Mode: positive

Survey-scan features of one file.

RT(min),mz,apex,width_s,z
13.77,113.967,3.8e1,35,-
13.77,335.284,3.2e1,4,-
13.78,141.987,5.2e1,5,-
13.78,154.972,4.1e1,6,-
13.78,616.482,3.3e1,7,-
13.80,186.979,7.1e1,8,-
13.82,440.364,5.9e1,6,-
13.82,452.404,4.4e1,6,-
13.82,396.349,4.3e1,6,-
13.82,703.552,4.1e1,9,-
13.83,410.361,6.1e1,6,-
13.83,703.538,4.3e1,6,-
13.83,542.429,3.1e1,9,-
13.83,450.412,5.0e1,9,-
13.83,426.417,3.1e1,6,-
13.84,424.385,7.3e1,11,-
13.84,834.621,6.8e1,25,1
13.84,878.648,3.5e1,8,-
13.85,186.983,6.6e1,6,-
13.85,672.531,3.5e1,10,-
13.86,484.388,6.9e1,38,-
13.86,498.408,3.8e1,5,-
13.86,423.357,3.3e1,3,-
13.87,528.419,5.6e1,14,-
13.88,790.597,7.6e1,32,-
13.88,422.386,3.9e1,7,-
13.89,149.956,6.3e1,107,-
13.89,151.953,3.7e1,14,-
13.89,426.406,3.3e1,3,-
13.90,438.398,7.5e1,7,-
13.90,440.369,5.8e1,9,-
13.90,572.445,3.8e1,3,-
13.91,424.380,6.8e1,4,-
13.91,141.960,4.5e1,14,-
13.91,154.969,3.8e1,2,-
13.91,462.412,3.6e1,6,-
13.92,454.383,5.3e1,15,-
13.92,396.346,4.5e1,5,-
13.92,243.888,3.6e1,14,-
13.93,115.966,4.6e1,81,-
13.94,702.544,1.1e2,54,1
13.94,746.569,1.0e2,32,-
13.94,410.363,6.4e1,7,-
13.94,464.418,3.2e1,3,-
13.94,366.324,4.5e1,13,-
13.95,223.991,7.6e1,15,-
13.95,468.399,5.1e1,13,-
13.95,542.446,3.5e1,7,-
13.95,584.476,3.2e1,15,-
13.96,452.410,6.7e1,5,-
13.96,615.492,4.5e1,11,-
13.97,438.393,8.6e1,4,-
13.97,498.398,3.7e1,3,-
13.97,422.373,3.3e1,5,-
13.98,154.976,4.4e1,3,-
13.98,313.905,3.6e1,10,-
13.99,424.388,7.6e1,6,-
13.99,102.509,4.7e1,50,-
13.99,408.364,4.2e1,15,-
13.99,540.449,3.9e1,10,-
14.00,454.379,4.9e1,4,-
14.00,791.601,3.0e1,3,-
14.00,528.414,5.3e1,3,-
14.00,394.349,4.3e1,12,1
14.00,600.462,3.5e1,9,-
14.01,450.410,4.7e1,5,-
14.01,412.397,3.4e1,18,-
14.01,394.356,3.1e1,6,-
14.02,615.498,5.8e1,7,-
14.02,571.471,4.2e1,5,-
14.02,527.439,3.9e1,12,-
14.02,174.960,3.0e1,3,-
14.03,145.959,3.6e1,16,-
14.03,575.416,3.3e1,7,-
14.04,484.394,7.6e1,5,-
14.04,410.358,5.7e1,4,1
14.04,313.910,3.5e1,9,-
14.04,153.957,3.2e1,10,-
14.06,465.406,3.7e1,5,-
14.06,426.411,3.6e1,8,-
14.06,672.540,3.1e1,8,-
14.07,661.228,5.1e1,2,-
14.07,572.447,4.4e1,11,-
14.07,747.575,3.6e1,12,-
14.08,454.388,6.7e1,5,-
14.08,440.369,6.6e1,4,-
14.08,616.476,3.4e1,4,-
14.08,487.373,3.2e1,7,-
14.10,424.379,7.5e1,8,-
14.10,834.630,4.1e1,5,-
14.11,465.393,3.7e1,4,-
14.11,526.434,1.0e2,4,-
14.12,615.488,4.4e1,8,-
14.12,466.417,3.3e1,2,-
14.13,498.412,4.9e1,8,-
14.14,485.398,3.4e1,6,-
14.15,408.365,5.8e1,7,-
14.15,572.449,5.1e1,5,-
14.15,153.953,3.8e1,7,-
14.15,284.916,3.6e1,11,-
14.15,542.435,3.5e1,14,-
14.15,313.905,3.0e1,4,-
14.16,678.253,3.5e1,6,-
14.16,335.283,3.5e1,6,-
14.16,600.468,3.3e1,3,-
14.16,448.397,3.2e1,8,-
14.16,659.517,5.6e1,16,-
14.16,426.413,4.2e1,12,-
14.16,791.603,3.5e1,6,-
14.16,478.439,3.3e1,11,-
14.18,628.506,3.7e1,3,-
14.18,475.417,3.6e1,3,-
14.19,144.984,3.3e1,33,-
14.19,448.397,3.2e1,8,-
14.20,149.955,6.5e1,11,-
14.20,496.421,5.0e1,7,-
14.20,412.395,3.2e1,6,-
14.21,366.326,3.6e1,4,-
14.22,746.571,8.3e1,8,-
14.22,498.405,4.9e1,7,-
14.22,425.390,3.3e1,9,-
14.22,153.958,3.3e1,3,-
14.22,103.508,3.1e1,58,-
14.22,661.232,1.1e2,13,-
14.22,356.393,5.5e1,11,1
14.22,556.456,3.8e1,6,-
14.22,487.361,3.5e1,6,-
14.22,453.424,3.3e1,8,-
14.23,424.381,6.6e1,3,-
14.23,410.358,6.3e1,4,1
14.23,408.369,5.6e1,4,-
14.23,529.440,5.2e1,7,-
14.24,496.430,5.8e1,6,-
14.24,703.543,5.0e1,12,-
14.24,102.509,4.5e1,9,-
14.24,462.407,4.3e1,14,-
14.24,439.399,4.2e1,8,-
14.25,662.240,4.7e1,5,-
14.25,678.260,4.6e1,9,-
14.25,443.340,4.5e1,4,-
14.25,335.279,4.3e1,7,-
14.25,396.342,4.3e1,5,-
14.25,241.887,3.1e1,9,-
14.26,440.363,6.3e1,9,-
14.26,466.433,4.7e1,4,-
14.26,436.397,4.1e1,5,-
14.26,151.954,3.9e1,22,-
14.27,584.477,4.6e1,16,-
14.27,158.968,3.9e1,7,-
14.27,672.543,4.1e1,6,-
14.27,174.964,3.0e1,10,-
14.29,628.508,3.5e1,5,-
14.29,454.446,3.2e1,3,-
14.29,412.401,3.0e1,5,-
14.30,377.327,3.7e1,14,-
14.30,379.312,3.4e1,10,-
14.31,422.377,5.4e1,7,-
14.31,747.573,3.0e1,18,1
14.32,408.365,6.3e1,5,-
14.32,465.399,5.6e1,7,-
14.32,284.913,4.5e1,9,-
14.32,480.449,3.1e1,4,1
14.33,498.407,5.6e1,3,-
14.33,615.490,4.8e1,6,-
14.33,436.389,4.4e1,5,-
14.33,440.363,6.8e1,6,-
14.33,149.956,6.5e1,15,-
14.33,746.573,5.5e1,9,-
14.34,182.965,1.2e2,51,1
14.34,438.396,1.1e2,45,-
14.34,571.464,4.8e1,6,-
14.34,366.325,4.5e1,11,-
14.34,527.441,4.5e1,11,-
14.34,145.957,3.2e1,14,-
14.34,445.330,3.1e1,3,-
14.36,410.360,6.6e1,6,1
14.36,556.450,4.2e1,21,-
14.37,482.409,1.1e2,50,-
14.37,490.435,4.5e1,4,-
14.37,439.399,3.9e1,17,-
14.37,174.959,3.3e1,9,-
14.38,223.990,7.2e1,15,-
14.38,445.323,3.2e1,3,-
14.38,571.472,3.8e1,3,-
14.38,313.913,3.4e1,6,-
14.39,243.890,4.4e1,4,-
14.42,141.985,8.2e1,16,-
14.42,496.437,7.0e1,8,-
14.42,540.444,4.2e1,5,-
14.42,399.315,3.2e1,4,-
14.43,408.369,6.6e1,17,-
14.43,465.407,5.2e1,8,-
14.43,453.416,4.9e1,10,-
14.43,615.497,4.3e1,4,-
14.43,443.340,4.1e1,5,-
14.43,483.413,3.4e1,3,-
14.43,492.460,4.6e1,7,-
14.44,530.466,3.4e1,11,-
14.45,464.428,5.8e1,26,-
14.45,396.344,4.5e1,12,-
